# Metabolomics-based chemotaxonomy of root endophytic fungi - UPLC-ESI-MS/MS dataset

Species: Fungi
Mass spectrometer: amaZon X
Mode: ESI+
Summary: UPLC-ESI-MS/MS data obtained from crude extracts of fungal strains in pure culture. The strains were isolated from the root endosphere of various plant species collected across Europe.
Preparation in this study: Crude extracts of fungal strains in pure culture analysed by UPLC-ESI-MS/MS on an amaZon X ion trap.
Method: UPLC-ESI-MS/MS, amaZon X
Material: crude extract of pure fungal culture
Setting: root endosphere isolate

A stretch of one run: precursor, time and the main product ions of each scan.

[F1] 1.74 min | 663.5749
618.053 (rel. 11)  608.283 (rel. 35)  607.820 (rel. 11)  607.546 (rel. 12)  607.316 (rel. 100)  598.772 (rel. 11)
553.201 (rel. 9)  552.353 (rel. 13)  552.166 (rel. 12)  551.799 (rel. 10)  551.408 (rel. 11)  551.227 (rel. 88)
496.155 (rel. 16)  495.268 (rel. 38)

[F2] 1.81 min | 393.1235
376.269 (rel. 32)  375.006 (rel. 31)  363.237 (rel. 22)  335.051 (rel. 31)  328.897 (rel. 42)  278.824 (rel. 28)
269.135 (rel. 65)  268.127 (rel. 72)  267.130 (rel. 51)  259.775 (rel. 30)  251.189 (rel. 33)  249.040 (rel. 38)
215.174 (rel. 23)  149.018 (rel. 100)

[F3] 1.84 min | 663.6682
660.711 (rel. 10)  639.741 (rel. 5)  618.757 (rel. 7)  616.804 (rel. 5)  609.210 (rel. 5)  608.258 (rel. 32)
607.326 (rel. 100)  600.522 (rel. 6)  552.237 (rel. 34)  551.618 (rel. 6)  551.258 (rel. 72)  496.340 (rel. 11)
495.229 (rel. 28)  354.022 (rel. 5)

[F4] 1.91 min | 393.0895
377.321 (rel. 15)  374.022 (rel. 14)  336.238 (rel. 11)  335.387 (rel. 15)  334.997 (rel. 10)  322.397 (rel. 11)
269.087 (rel. 31)  268.113 (rel. 100)  267.123 (rel. 22)  251.246 (rel. 12)  249.053 (rel. 12)  199.091 (rel. 15)
193.004 (rel. 11)  149.015 (rel. 41)

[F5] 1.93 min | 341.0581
337.842 (rel. 60)  326.104 (rel. 46)  323.400 (rel. 50)  323.091 (rel. 74)  322.140 (rel. 100)  316.819 (rel. 74)
312.052 (rel. 47)  311.130 (rel. 72)  294.116 (rel. 65)  291.147 (rel. 52)  246.930 (rel. 55)  231.267 (rel. 69)
176.960 (rel. 49)  109.066 (rel. 48)

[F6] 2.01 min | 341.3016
327.933 (rel. 96)  325.897 (rel. 36)  325.303 (rel. 50)  322.367 (rel. 47)  322.174 (rel. 80)  321.938 (rel. 46)
319.303 (rel. 37)  315.060 (rel. 43)  297.781 (rel. 41)  247.314 (rel. 100)  229.083 (rel. 67)  191.054 (rel. 79)
185.209 (rel. 57)  149.084 (rel. 58)

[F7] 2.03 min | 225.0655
206.928 (rel. 29)  205.907 (rel. 40)  205.082 (rel. 12)  204.048 (rel. 5)  181.022 (rel. 18)  177.017 (rel. 8)
167.934 (rel. 18)  165.085 (rel. 72)  163.003 (rel. 52)  149.053 (rel. 100)  122.022 (rel. 49)  121.022 (rel. 82)
100.050 (rel. 53)

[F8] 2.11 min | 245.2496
242.180 (rel. 100)  227.018 (rel. 65)  223.241 (rel. 82)  220.990 (rel. 31)  217.147 (rel. 48)  214.994 (rel. 31)
209.080 (rel. 69)  201.057 (rel. 66)  186.772 (rel. 35)  186.219 (rel. 43)  173.017 (rel. 56)  145.147 (rel. 29)
123.142 (rel. 84)  119.979 (rel. 37)

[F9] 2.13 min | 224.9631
223.022 (rel. 7)  220.916 (rel. 6)  208.867 (rel. 36)  207.045 (rel. 41)  206.084 (rel. 14)  205.076 (rel. 22)
200.959 (rel. 26)  196.178 (rel. 9)  189.114 (rel. 5)  183.804 (rel. 22)  168.989 (rel. 15)  164.967 (rel. 100)
149.050 (rel. 11)

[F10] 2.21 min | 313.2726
297.058 (rel. 100)  295.117 (rel. 33)  289.834 (rel. 25)  268.959 (rel. 25)  257.161 (rel. 35)  253.147 (rel. 32)
230.084 (rel. 27)  228.172 (rel. 17)  227.130 (rel. 23)  219.086 (rel. 16)  217.022 (rel. 17)  145.022 (rel. 17)
123.119 (rel. 24)  109.091 (rel. 15)

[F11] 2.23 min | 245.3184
229.146 (rel. 35)  227.093 (rel. 28)  225.928 (rel. 20)  225.144 (rel. 69)  224.938 (rel. 20)  213.991 (rel. 28)
201.052 (rel. 57)  199.111 (rel. 58)  197.109 (rel. 65)  188.990 (rel. 31)  183.084 (rel. 25)  163.101 (rel. 83)
120.047 (rel. 100)  115.084 (rel. 23)

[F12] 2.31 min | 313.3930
297.101 (rel. 59)  296.198 (rel. 43)  295.184 (rel. 100)  285.147 (rel. 24)  277.116 (rel. 24)  272.116 (rel. 30)
257.222 (rel. 31)  253.025 (rel. 28)  238.897 (rel. 45)  237.022 (rel. 25)  229.200 (rel. 43)  199.146 (rel. 25)
173.091 (rel. 43)  149.116 (rel. 28)
